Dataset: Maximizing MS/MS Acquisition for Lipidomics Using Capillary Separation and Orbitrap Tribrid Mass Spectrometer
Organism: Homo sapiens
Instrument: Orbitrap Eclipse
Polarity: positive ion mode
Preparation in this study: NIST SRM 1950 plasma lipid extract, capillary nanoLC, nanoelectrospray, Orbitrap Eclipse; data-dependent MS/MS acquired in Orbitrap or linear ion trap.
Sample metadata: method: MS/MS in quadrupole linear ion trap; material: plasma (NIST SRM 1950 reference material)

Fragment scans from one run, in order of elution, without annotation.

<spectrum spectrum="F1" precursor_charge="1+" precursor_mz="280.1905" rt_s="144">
<m_z>56.9691 58.9730 101.1390 113.0880 149.0361 149.9780 194.0830 207.0801 220.8451 263.1971</m_z>
<height>236 72 103 78 999 887 37 94 35 51</height>
</spectrum>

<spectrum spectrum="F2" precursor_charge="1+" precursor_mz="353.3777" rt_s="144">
<m_z>57.0460 69.0801 70.9830 81.0060 85.0630 95.1241 99.0240 100.0520 101.0150 111.1131 125.1101 193.0100 209.0200 229.9270 248.1811 283.2621 335.0590 335.3800</m_z>
<height>684 97 313 98 118 148 999 750 112 181 150 107 127 274 108 122 224 202</height>
</spectrum>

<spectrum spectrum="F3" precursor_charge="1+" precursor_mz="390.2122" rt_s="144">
<m_z>87.0151 91.0350 111.0740 114.9871 142.1020 187.1471 210.8211 228.0541 248.9600 285.9921 300.3460 301.2280 336.9940 343.7610 346.0611 354.8981 355.2420 372.8411</m_z>
<height>798 499 562 501 781 999 386 386 649 461 449 409 456 681 555 629 549 698</height>
</spectrum>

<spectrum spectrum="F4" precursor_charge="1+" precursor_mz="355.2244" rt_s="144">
<m_z>56.9911 70.9700 73.0171 91.0760 121.0000 268.9530 285.0620 337.2010</m_z>
<height>50 35 599 497 33 188 999 31</height>
</spectrum>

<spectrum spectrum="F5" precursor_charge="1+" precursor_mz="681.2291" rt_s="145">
<m_z>72.9561 80.9861 148.9540 160.9500 166.8240 210.1150 221.0531 225.0901 239.0260 295.0670 298.9181 345.1631 354.9480 369.2600 371.2241 452.2140 471.2790 495.3350</m_z>
<height>309 432 682 318 425 552 544 826 863 548 999 339 562 667 329 481 323 400</height>
</spectrum>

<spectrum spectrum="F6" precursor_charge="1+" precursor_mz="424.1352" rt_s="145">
<m_z>58.9320 98.1030 99.0580 100.0551 122.9890 155.0080 175.1390 201.2311 234.9601 252.0901 253.1570 309.9661 325.1030 339.1350 364.9350 375.0500 390.3820 406.8230</m_z>
<height>288 200 999 735 193 329 276 186 236 214 298 176 297 210 203 210 202 224</height>
</spectrum>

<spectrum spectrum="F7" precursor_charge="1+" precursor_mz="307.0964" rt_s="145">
<m_z>56.9600 59.0200 72.9950 88.9880 90.9910 100.9580 110.1131 115.0901 120.9771 122.0231 133.1400 136.1540 148.9350 173.1960 212.8320 214.1700 245.1330 290.0350</m_z>
<height>494 253 134 145 80 999 108 109 290 158 75 98 91 91 85 167 94 126</height>
</spectrum>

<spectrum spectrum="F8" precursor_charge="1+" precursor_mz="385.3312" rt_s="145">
<m_z>72.9830 91.0210 99.0520 148.9570 160.0020 167.0591 221.0580 224.9951 226.9651 239.0310 244.0180 281.1820 295.1320 299.0251</m_z>
<height>170 121 320 228 53 179 363 999 137 407 71 43 138 207</height>
</spectrum>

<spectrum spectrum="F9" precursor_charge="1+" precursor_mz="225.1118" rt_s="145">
<m_z>54.9880 57.0180 69.0120 79.0620 81.0001 95.0400 105.0090 147.0181</m_z>
<height>999 43 32 116 360 30 331 50</height>
</spectrum>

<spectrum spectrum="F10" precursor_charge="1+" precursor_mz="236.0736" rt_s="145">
<m_z>55.9301 56.9911 57.9800 58.9800 76.9320 95.1310 104.1070 105.0510 107.1041 140.9400 159.1201 179.1550 180.0771 218.0110 219.0280</m_z>
<height>51 287 65 58 66 328 62 68 32 494 41 88 224 43 999</height>
</spectrum>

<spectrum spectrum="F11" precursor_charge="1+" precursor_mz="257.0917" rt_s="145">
<m_z>54.9790 57.0890 69.0720 71.0530 81.0380 83.0460 95.0330 97.0640 108.0461 110.9870 122.0811 123.1540 136.0840 142.1520 157.0391 183.0851 199.0270 210.9050</m_z>
<height>184 639 130 175 110 237 161 156 999 136 228 126 540 332 115 227 111 159</height>
</spectrum>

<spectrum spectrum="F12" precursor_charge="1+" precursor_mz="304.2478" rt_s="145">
<m_z>54.9150 69.0150 70.9810 99.1120 101.0350 111.0751 113.0941 142.9020 199.0891 286.0091</m_z>
<height>47 450 32 98 35 999 137 32 49 33</height>
</spectrum>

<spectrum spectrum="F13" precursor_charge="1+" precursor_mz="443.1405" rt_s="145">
<m_z>56.9851 71.0940 121.1340 139.0500 185.0170 203.0820 239.0820 240.0130</m_z>
<height>67 121 52 139 316 999 32 31</height>
</spectrum>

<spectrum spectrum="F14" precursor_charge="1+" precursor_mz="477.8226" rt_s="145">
<m_z>107.9890 149.0250 167.0270 222.9311 226.1000 227.0640 239.1671 241.0241 275.9440 283.8860 296.0830 298.0380 299.9481 300.9460 302.0141 370.8900 440.6851 451.0450</m_z>
<height>303 517 452 384 334 801 235 568 331 330 442 999 320 443 276 406 243 394</height>
</spectrum>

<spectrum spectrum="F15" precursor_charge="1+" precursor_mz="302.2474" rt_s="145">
<m_z>54.9240 57.0150 93.0120 99.0021 102.0741 109.0800 141.1051 213.1160</m_z>
<height>80 34 35 999 48 34 63 205</height>
</spectrum>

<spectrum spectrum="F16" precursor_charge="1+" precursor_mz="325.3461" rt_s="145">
<m_z>57.0050 68.9590 71.0220 80.9681 85.0201 86.0190 95.0370 97.0990 109.0420 120.9710 123.1291 127.0550 139.1171 160.9211 163.0750 169.1120 278.9871 307.2670</m_z>
<height>999 320 433 257 309 562 841 441 277 195 305 201 208 207 220 262 354 510</height>
</spectrum>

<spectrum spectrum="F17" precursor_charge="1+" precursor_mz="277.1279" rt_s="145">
<m_z>54.9730 56.9610 80.9750 83.0910 95.0811 99.1230 121.0381 133.0510 148.9820 157.0410 159.0240 171.0780 175.0961 177.0220 179.1780 221.0880 235.1100 259.1790</m_z>
<height>85 250 111 100 84 141 85 88 86 375 274 155 104 129 107 262 999 91</height>
</spectrum>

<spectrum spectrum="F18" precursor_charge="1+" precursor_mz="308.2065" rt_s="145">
<m_z>56.9161 58.9390 73.0401 85.0010 101.0370 114.9100 117.0400 121.0991 122.1031 129.0250 158.9880 171.0780 213.9921 248.1990 280.1141 289.7900 290.1141 290.9290</m_z>
<height>641 305 257 108 999 137 233 384 237 119 163 109 179 120 98 106 174 108</height>
</spectrum>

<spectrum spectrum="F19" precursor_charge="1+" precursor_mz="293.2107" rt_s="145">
<m_z>57.0331 59.0610 69.0041 83.1181 95.0830 100.9861 111.1061 122.9890 124.9921 137.0750 148.9941 158.9911 163.0831 191.0500 195.1211 256.9780 265.2421 275.2410</m_z>
<height>120 162 55 67 92 999 42 111 62 43 52 67 62 46 40 39 56 120</height>
</spectrum>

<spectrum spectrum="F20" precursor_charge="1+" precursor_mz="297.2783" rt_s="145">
<m_z>54.9510 56.9810 67.0031 69.0290 71.0211 73.0120 74.9910 83.0171 84.9841 91.0870 93.0591 97.0040 109.0561 225.0590 226.1540 227.0981 228.9111 282.9821</m_z>
<height>387 264 66 170 124 266 79 75 94 336 113 78 80 323 179 999 118 171</height>
</spectrum>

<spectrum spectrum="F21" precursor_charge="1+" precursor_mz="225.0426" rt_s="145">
<m_z>54.9581 57.0500 72.9501 83.0120 123.1460 209.1070</m_z>
<height>999 34 190 494 39 87</height>
</spectrum>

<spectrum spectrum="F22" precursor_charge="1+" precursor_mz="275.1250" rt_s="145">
<m_z>57.0080 94.9970 97.1220 105.0331 107.0691 121.1021 123.0570 135.0951 149.0231 159.0131 163.1321 171.1220 182.9621 186.9500 191.0540 197.2020 219.0770 257.1481</m_z>
<height>847 844 324 689 401 999 373 436 686 630 524 423 334 387 391 546 380 435</height>
</spectrum>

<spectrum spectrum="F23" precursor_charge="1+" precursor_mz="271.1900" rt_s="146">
<m_z>54.9370 57.0051 68.9270 71.0980 80.9190 83.0420 85.0220 88.0800 95.0081 97.0591 99.1070 107.0960 129.9620 141.9530 149.1330 228.9460 243.0451 253.0901</m_z>
<height>700 768 390 270 343 252 313 955 540 258 602 298 325 999 242 693 354 302</height>
</spectrum>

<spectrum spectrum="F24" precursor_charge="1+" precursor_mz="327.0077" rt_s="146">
<m_z>81.0911 91.0500 98.9130 99.8731 152.9961 154.1010 182.0130 221.0410 225.0790 227.1690 230.2230 233.0581 234.0730 239.0950 251.0251 252.1491 292.3651 310.3441</m_z>
<height>69 58 437 78 51 75 44 716 360 53 56 47 55 999 69 65 59 49</height>
</spectrum>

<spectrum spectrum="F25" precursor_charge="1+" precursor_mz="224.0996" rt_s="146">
<m_z>56.9640 73.0910 90.9411 92.0690 93.0871 100.0041 108.9871 122.0150 147.9670 148.9641 149.9640 155.9970 159.9211 164.0220 167.9550 177.9100 206.2551 210.0220</m_z>
<height>115 410 154 144 155 270 95 146 101 555 999 228 178 162 256 142 128 130</height>
</spectrum>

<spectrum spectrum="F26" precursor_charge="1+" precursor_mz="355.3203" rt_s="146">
<m_z>56.9670 66.9831 70.9990 73.0841 91.0751 113.1150 268.9750 284.9890</m_z>
<height>44 56 34 435 971 31 105 999</height>
</spectrum>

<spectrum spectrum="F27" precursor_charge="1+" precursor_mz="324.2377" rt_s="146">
<m_z>56.9170 58.9720 71.0430 87.0150 97.1101 99.0381 101.0050 112.1371 115.0170 122.1451 123.1650 161.8451 163.1590 164.9061 197.8451 213.8991 254.9160 324.2400</m_z>
<height>147 783 161 262 171 168 595 108 594 126 129 95 116 94 126 148 100 999</height>
</spectrum>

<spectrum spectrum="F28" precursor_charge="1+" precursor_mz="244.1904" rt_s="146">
<m_z>55.0261 55.9291 83.0430 84.0750 85.9850 99.0650 114.0410 140.1710 144.9810 156.9920 160.8880 162.9820 174.9850 203.9281 217.0101 218.9531 222.0320 227.2670</m_z>
<height>569 139 329 369 189 561 140 138 645 208 659 999 167 568 744 182 908 166</height>
</spectrum>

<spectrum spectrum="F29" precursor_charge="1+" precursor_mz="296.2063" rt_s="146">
<m_z>56.9710 58.9460 73.0090 73.9681 87.0180 91.0160 92.0571 101.0301 211.9220 224.9870 226.0520 226.7930 227.9770 277.9821</m_z>
<height>40 126 236 82 158 223 104 36 33 503 999 88 130 34</height>
</spectrum>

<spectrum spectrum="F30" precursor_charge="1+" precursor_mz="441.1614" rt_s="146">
<m_z>99.0400 315.2511 351.9540</m_z>
<height>999 39 349</height>
</spectrum>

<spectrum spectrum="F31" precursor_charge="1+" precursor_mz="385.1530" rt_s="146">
<m_z>72.9990 91.0940 98.9861 149.0400 223.1021 225.0110 226.0690 226.9910 229.0571 238.9321 240.1141 241.0470 246.1071 297.1980 298.0090 299.0861 301.1160 314.9601</m_z>
<height>548 322 261 478 334 998 541 999 263 400 213 495 398 295 409 210 430 206</height>
</spectrum>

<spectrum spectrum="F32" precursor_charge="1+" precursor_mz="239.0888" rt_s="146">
<m_z>57.0020 69.0941 73.0350 81.1170 83.0030 85.0760 89.0170 91.0630 95.0070 97.0470 105.0100 109.0471 121.0800 123.0570 133.1380 163.0841 182.9490 221.1010</m_z>
<height>274 111 274 167 89 131 378 573 193 106 368 251 175 211 158 85 89 999</height>
</spectrum>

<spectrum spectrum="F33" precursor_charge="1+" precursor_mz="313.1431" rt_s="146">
<m_z>55.9340 57.0610 71.1051 80.9850 91.0410 92.0770 93.0610 97.0891 111.0740 121.0260 139.0961 149.0110 149.9651 150.9750 185.0330 203.1290 225.0901 226.1100</m_z>
<height>162 317 310 525 526 375 182 176 188 548 999 569 218 196 212 868 249 741</height>
</spectrum>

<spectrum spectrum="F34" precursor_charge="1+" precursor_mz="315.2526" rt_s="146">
<m_z>56.9130 71.0430 81.0720 91.0640 93.0580 95.1320 102.1201 121.0170 139.0150 140.0970 149.0691 149.9480 203.1030 204.0920 216.0751 227.0950 244.0320 286.1551</m_z>
<height>999 544 587 747 347 348 278 646 403 869 468 302 523 906 430 303 379 256</height>
</spectrum>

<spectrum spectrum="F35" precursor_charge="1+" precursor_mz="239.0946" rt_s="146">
<m_z>57.0061 73.0560 79.0480 88.9820 90.9591 92.0250 105.0860 119.8961 130.0751 132.9791 149.9760 158.1310 163.1581 164.0131 166.8360 194.2481 194.9301 222.1251</m_z>
<height>134 168 143 230 330 193 215 131 136 143 124 316 137 145 132 124 159 999</height>
</spectrum>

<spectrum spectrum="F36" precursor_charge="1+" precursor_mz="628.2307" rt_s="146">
<m_z>149.0010 166.9851 220.9981 222.9330 223.2590 225.0630 226.9590 239.0010 240.0180 241.0550 243.0940 297.2180 299.2090 301.0781 354.9641 371.0960 373.1221 482.9711</m_z>
<height>308 367 375 385 448 564 685 277 400 999 273 361 277 315 345 511 372 292</height>
</spectrum>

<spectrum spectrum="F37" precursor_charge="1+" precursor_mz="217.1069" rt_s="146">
<m_z>77.0800 95.0061 105.0350 140.9550</m_z>
<height>187 999 161 339</height>
</spectrum>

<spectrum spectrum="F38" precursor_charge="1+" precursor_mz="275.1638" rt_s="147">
<m_z>57.0580 71.0060 83.0970 95.1151 99.0531 105.0440 107.0551 111.0300 121.1170 135.0700 138.9191 149.1540 159.0350 174.8960 201.1370 217.1400 221.0250 257.1330</m_z>
<height>526 578 640 351 369 999 607 399 340 495 284 301 549 311 426 292 299 413</height>
</spectrum>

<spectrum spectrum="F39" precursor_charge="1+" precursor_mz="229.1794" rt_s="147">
<m_z>54.9790 69.0480 83.0181 88.0120 95.1221 100.0561 108.0390 114.0670 115.0570 123.0280 150.8870</m_z>
<height>94 179 53 57 52 999 477 105 110 47 37</height>
</spectrum>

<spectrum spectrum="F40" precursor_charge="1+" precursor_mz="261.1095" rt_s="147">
<m_z>54.8921 56.9570 81.0100 84.9591 95.1200 106.9631 114.0890 120.8981 143.0481 158.8621 159.9380 183.9120 187.2180 191.0441 203.1230 215.7500 219.0210 242.9750</m_z>
<height>489 999 401 374 275 304 444 307 409 306 617 342 556 330 349 638 672 648</height>
</spectrum>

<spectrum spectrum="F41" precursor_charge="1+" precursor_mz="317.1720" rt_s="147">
<m_z>54.9890 56.9070 69.0290 70.9520 81.0720 95.1010 107.1071 120.9841 123.0280 135.1770 137.0020 163.0590 186.9421 203.1740 215.1961 220.0291 271.0260 298.8641</m_z>
<height>411 584 476 943 403 646 429 999 507 666 448 631 416 468 544 425 474 493</height>
</spectrum>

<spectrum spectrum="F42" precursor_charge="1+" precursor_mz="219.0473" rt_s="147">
<m_z>57.0570 72.9761 76.9370 91.0721 95.0411 105.0640 109.0580 121.0820 123.0520 137.0580 142.9660 161.0831 175.0380 179.0660</m_z>
<height>41 955 33 999 164 63 32 34 31 53 62 68 37 44</height>
</spectrum>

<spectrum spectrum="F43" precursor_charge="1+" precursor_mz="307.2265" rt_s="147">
<m_z>56.9780 58.9470 68.9611 90.9990 95.0500 99.0270 100.0300 121.0450 146.9441 149.0090 151.0261 154.9820 160.9430 162.9691 173.1900 213.0560 247.1421 261.1090</m_z>
<height>111 138 69 68 88 177 110 999 61 102 67 47 71 93 44 480 106 79</height>
</spectrum>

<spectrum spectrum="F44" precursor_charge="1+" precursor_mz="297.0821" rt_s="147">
<m_z>54.8951 57.0010 69.0180 72.9730 74.0130 80.9941 81.9901 87.0191 89.0030 220.9740 225.0380 226.1051 227.0380 228.0930 242.2270 280.1821 282.0211 284.0490</m_z>
<height>579 187 157 371 189 460 268 154 185 144 223 999 678 757 151 304 390 368</height>
</spectrum>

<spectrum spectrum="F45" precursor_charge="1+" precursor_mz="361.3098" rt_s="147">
<m_z>69.0380 81.0621 85.0010 100.0590 101.0101 123.0040 126.9710 128.9241 162.8760 163.9721 177.1250 185.0990 264.2930 271.9270 301.2750 325.2171 333.0011 343.2090</m_z>
<height>617 319 357 522 515 308 316 999 300 423 413 744 300 500 411 724 307 300</height>
</spectrum>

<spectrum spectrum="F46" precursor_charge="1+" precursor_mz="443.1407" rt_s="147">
<m_z>56.9820 71.0751 72.9771 91.0910 139.0630 148.9760 166.9790 185.0430 203.0591 204.0470 223.0320 225.0780 240.9951 325.0280 340.9240 343.0900 358.9001 428.9980</m_z>
<height>40 38 209 240 37 165 143 84 274 212 55 90 39 78 206 59 999 49</height>
</spectrum>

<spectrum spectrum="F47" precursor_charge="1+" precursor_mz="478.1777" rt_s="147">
<m_z>149.0180 150.8710 167.0170 168.9771 221.0390 222.1510 223.0450 225.1100 226.9270 239.1111 240.0240 241.1270 295.0540 296.1140 297.0930 299.1121 301.0291 371.1560</m_z>
<height>470 232 365 259 600 380 628 725 833 764 390 716 282 289 788 450 890 999</height>
</spectrum>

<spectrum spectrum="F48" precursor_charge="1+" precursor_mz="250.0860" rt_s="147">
<m_z>56.9551 58.9400 69.0430 71.0861 79.0750 81.0360 88.0410 91.0771 99.0491 101.0800 162.0600 174.9451 190.1641 194.1730 203.7740 204.1120 205.0190 231.9660</m_z>
<height>984 556 279 224 682 646 366 241 214 999 805 332 258 386 313 355 282 757</height>
</spectrum>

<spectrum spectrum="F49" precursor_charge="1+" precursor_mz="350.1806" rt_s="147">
<m_z>57.0160 82.9891 99.0340 133.1751 134.9891 147.0660 147.8530 148.1611 149.0210 170.9640 208.9361 266.1500 279.9590 287.2250 290.0041 315.2370 331.9450 332.2740</m_z>
<height>222 263 888 590 197 988 127 167 230 999 170 174 158 184 126 335 189 288</height>
</spectrum>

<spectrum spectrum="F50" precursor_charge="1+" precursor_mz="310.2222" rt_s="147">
<m_z>56.9090 58.9551 60.0170 68.9410 81.0230 86.8950 88.0910 90.9571 94.9610 97.0060 101.0680 110.8550 123.0330 149.0561 189.1521 265.2510 282.1880 292.0150</m_z>
<height>174 649 107 45 52 51 53 41 92 81 999 44 103 103 42 197 45 144</height>
</spectrum>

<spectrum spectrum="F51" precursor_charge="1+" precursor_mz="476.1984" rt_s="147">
<m_z>149.0660 167.0051 221.9710 225.0590 226.1361 227.0220 240.1280 241.0931 295.8840 297.0741 298.2300 300.0540 300.9490 301.8121 302.2380 370.9530 371.8590 372.2130</m_z>
<height>451 395 503 918 413 999 716 852 453 559 601 843 543 354 543 373 696 819</height>
</spectrum>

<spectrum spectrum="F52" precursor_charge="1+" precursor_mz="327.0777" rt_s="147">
<m_z>56.8950 73.0391 85.0331 91.0000 98.9790 121.0050 137.1660 152.1490 153.0601 154.0121 175.0870 221.0510 225.0380 229.0841 233.0560 234.0440 239.0450 310.3881</m_z>
<height>85 95 62 71 462 54 70 74 56 83 81 774 429 57 54 92 999 61</height>
</spectrum>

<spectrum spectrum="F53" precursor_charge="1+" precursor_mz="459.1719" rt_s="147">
<m_z>72.9300 91.0761 148.9430 149.9070 166.9920 168.0750 221.0440 221.9890 225.0170 226.0000 227.8450 239.0040 240.0270 280.9961 296.2870 298.7801 299.1880 300.1260</m_z>
<height>432 227 777 366 532 282 457 518 999 801 176 807 713 137 167 148 475 877</height>
</spectrum>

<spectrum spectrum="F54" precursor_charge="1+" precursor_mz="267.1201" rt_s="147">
<m_z>55.0250 57.0670 69.0520 71.0490 83.0070 95.0211 96.9660 98.9940 106.9860 109.0140 120.9711 123.0871 165.0270 193.1880 207.1561 231.1741 244.0500 249.0640</m_z>
<height>323 999 354 392 439 302 230 602 245 785 314 576 334 287 273 383 428 924</height>
</spectrum>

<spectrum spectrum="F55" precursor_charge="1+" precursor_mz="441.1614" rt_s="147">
<m_z>59.0010 98.9880 100.0900 127.9810 175.1780 184.0911 253.2080 271.8410 301.0701 316.0231 343.3130 352.2281 352.9550 353.2931 381.2121 406.1430 424.0470 436.1390</m_z>
<height>306 999 259 84 99 75 79 89 154 103 72 107 263 136 74 124 88 91</height>
</spectrum>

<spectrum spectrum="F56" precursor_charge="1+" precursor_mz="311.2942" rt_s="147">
<m_z>56.9780 69.0171 70.9840 73.0051 83.0440 85.0791 91.0260 96.9940 101.0561 111.0531 221.1541 225.0370 226.8330 227.2080 239.0421 293.2030</m_z>
<height>99 42 43 210 58 35 156 50 34 30 824 442 45 51 999 48</height>
</spectrum>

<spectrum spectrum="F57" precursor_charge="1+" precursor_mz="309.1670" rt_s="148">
<m_z>59.0181 109.0031 117.1160 122.9181 175.1131 291.1820</m_z>
<height>999 35 98 138 55 36</height>
</spectrum>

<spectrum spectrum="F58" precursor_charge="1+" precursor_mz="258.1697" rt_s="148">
<m_z>54.9641 56.8910 98.9520 100.9880 111.1280 122.9440 128.9200 136.9870 158.8900 166.9340 175.0610 183.0990 185.0720 196.9220 203.0571 212.9710 215.0070 217.2670</m_z>
<height>421 304 389 280 214 179 537 172 687 369 145 161 325 230 207 327 999 167</height>
</spectrum>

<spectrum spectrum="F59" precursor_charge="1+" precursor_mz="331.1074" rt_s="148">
<m_z>54.9291 81.0160 82.9940 90.9490 98.9471 100.9960 108.0001 150.0360 160.8970 177.0810 203.1920 215.0540 228.9690 270.9810 313.1201</m_z>
<height>63 46 32 55 999 35 266 37 37 49 40 69 236 155 49</height>
</spectrum>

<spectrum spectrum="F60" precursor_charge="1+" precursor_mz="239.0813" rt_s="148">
<m_z>57.0830 58.9280 71.0231 72.9540 81.0040 91.0450 95.0650 97.0551 105.0680 109.0660 111.0170 123.0760 133.0420 137.0391 163.1390 175.1131 179.0151 221.1021</m_z>
<height>330 213 150 322 133 790 151 137 450 218 106 189 127 160 114 110 106 999</height>
</spectrum>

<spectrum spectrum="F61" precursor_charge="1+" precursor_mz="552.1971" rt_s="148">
<m_z>148.9081 167.0410 221.1000 222.0611 223.0460 224.9380 226.0441 226.9880 239.0930 240.2100 241.0201 295.1730 297.1041 299.0070 299.9880 300.9730 355.0640 371.1050</m_z>
<height>269 232 554 229 557 460 176 410 999 282 641 302 325 233 169 358 165 657</height>
</spectrum>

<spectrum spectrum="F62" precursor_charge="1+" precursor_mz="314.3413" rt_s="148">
<m_z>54.8991 57.0241 79.0871 91.0800 91.9631 99.0680 99.9971 149.0051 149.9980 153.0450 225.0771 226.0980</m_z>
<height>853 47 35 863 497 95 32 355 268 42 999 36</height>
</spectrum>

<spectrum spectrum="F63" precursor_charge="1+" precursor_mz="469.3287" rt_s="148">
<m_z>94.9950 142.0311 143.0870 216.0830 221.1160 227.2851 237.1780 283.1320 303.2080 328.8241 329.2140 348.0700 353.9680 365.4340 409.8900 423.2540 440.0610 452.1750</m_z>
<height>451 992 545 663 588 437 449 452 449 733 886 616 999 636 488 481 820 852</height>
</spectrum>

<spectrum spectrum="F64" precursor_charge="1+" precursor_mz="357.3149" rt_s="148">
<m_z>56.9341 69.0480 72.9970 75.0660 87.0480 91.0321 93.1080 97.0150 98.9980 109.0820 115.0560 269.0811 270.8400 283.2830 285.0460 285.8421 286.9880 322.1341</m_z>
<height>247 133 999 183 126 708 221 121 259 234 122 118 151 177 327 313 676 170</height>
</spectrum>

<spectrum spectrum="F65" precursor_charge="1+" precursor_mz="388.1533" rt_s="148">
<m_z>57.0041 70.9640 73.0690 83.0660 91.1030 101.0740 111.0790 129.0941 146.9360 149.0191 225.1021 225.9131 226.2721 226.9980 228.0141 241.0211 284.9750 355.0090</m_z>
<height>176 152 68 50 131 232 695 999 505 74 50 50 105 140 88 60 224 215</height>
</spectrum>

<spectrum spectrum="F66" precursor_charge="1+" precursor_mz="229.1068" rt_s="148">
<m_z>55.0230 57.0181 68.9530 83.0890 88.1070 93.0350 95.1160 100.0191 105.0671 107.9921 109.1080 110.9830 114.0711 115.0640 123.1140 142.0951 151.0831 187.0501</m_z>
<height>175 73 219 124 77 49 89 999 55 892 80 51 111 110 53 41 95 51</height>
</spectrum>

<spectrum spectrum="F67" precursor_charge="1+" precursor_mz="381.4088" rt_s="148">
<m_z>57.0040 69.0131 85.0740 123.0530 130.8580 178.8921 202.0060 208.8760 240.0560 243.1990 248.1230 265.0901 266.3000 321.0741 322.7800 323.2401 339.2700 352.9230</m_z>
<height>999 500 556 357 296 284 310 228 401 341 295 309 348 350 244 514 252 507</height>
</spectrum>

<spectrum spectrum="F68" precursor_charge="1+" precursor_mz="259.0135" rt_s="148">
<m_z>54.9400 56.9081 81.0360 85.0521 86.0020 98.8730 100.9650 111.0610 128.8950 147.1260 156.9791 158.9740 166.9270 175.1190 184.9960 197.1150 212.9490 214.9180</m_z>
<height>466 475 288 328 308 391 613 645 556 385 327 999 529 512 363 463 718 773</height>
</spectrum>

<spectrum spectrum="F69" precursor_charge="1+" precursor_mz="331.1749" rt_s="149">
<m_z>54.9040 56.9610 72.9670 91.0710 98.9591 108.0640 116.9080 148.9950 150.0800 175.1100 177.0080 193.0220 229.1330 241.9741 270.7800 271.1250 313.1991</m_z>
<height>45 63 31 64 999 313 31 37 46 31 60 40 129 39 81 162 91</height>
</spectrum>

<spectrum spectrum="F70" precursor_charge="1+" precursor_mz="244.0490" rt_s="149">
<m_z>54.9880 56.9600 72.9620 83.0670 84.9840 109.0790 132.0060 140.8991 157.9660 159.9480 162.0180 163.0460 180.1891 188.2030 198.1030 214.1030 216.0741 226.0781</m_z>
<height>908 47 210 999 101 66 46 58 63 309 50 51 61 45 61 50 130 123</height>
</spectrum>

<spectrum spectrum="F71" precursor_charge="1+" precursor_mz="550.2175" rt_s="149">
<m_z>149.0260 221.1341 222.2370 223.0031 225.0890 226.0150 227.0800 228.0630 238.8951 240.0900 241.0720 241.9891 296.1761 297.1341 298.0201 299.9470 301.0270 372.1080</m_z>
<height>502 526 749 592 472 546 497 483 758 999 875 323 385 348 462 389 579 324</height>
</spectrum>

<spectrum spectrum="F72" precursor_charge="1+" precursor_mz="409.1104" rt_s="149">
<m_z>54.9300 56.9810 71.0510 90.9631 123.0710 148.9851 169.0391 170.9121 219.2080 228.9680 237.9781 271.0101 278.0520 279.2010 289.3071 309.3720 349.0080 391.0540</m_z>
<height>33 79 38 65 77 31 40 53 48 999 33 900 34 71 31 39 50 31</height>
</spectrum>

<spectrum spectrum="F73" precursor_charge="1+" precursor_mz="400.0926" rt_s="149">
<m_z>56.9010 71.0770 85.0161 88.0120 100.9141 101.9780 111.1500 129.0640 164.8820 199.0210 199.9211 211.0300 212.9330 213.9690 258.8011 283.9831 300.1190 305.0491</m_z>
<height>600 633 321 999 326 311 327 368 310 366 244 250 633 562 404 242 697 294</height>
</spectrum>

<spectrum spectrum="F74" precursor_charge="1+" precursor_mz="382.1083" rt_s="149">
<m_z>56.8981 58.9240 101.1211 115.0371 140.9860 152.1320 163.8810 197.0530 240.9931 258.8241 259.2790 288.0670 294.2080 328.9420 331.1840 354.1310 364.1900 365.2140</m_z>
<height>134 276 530 158 133 138 200 184 999 131 198 163 126 186 185 116 264 211</height>
</spectrum>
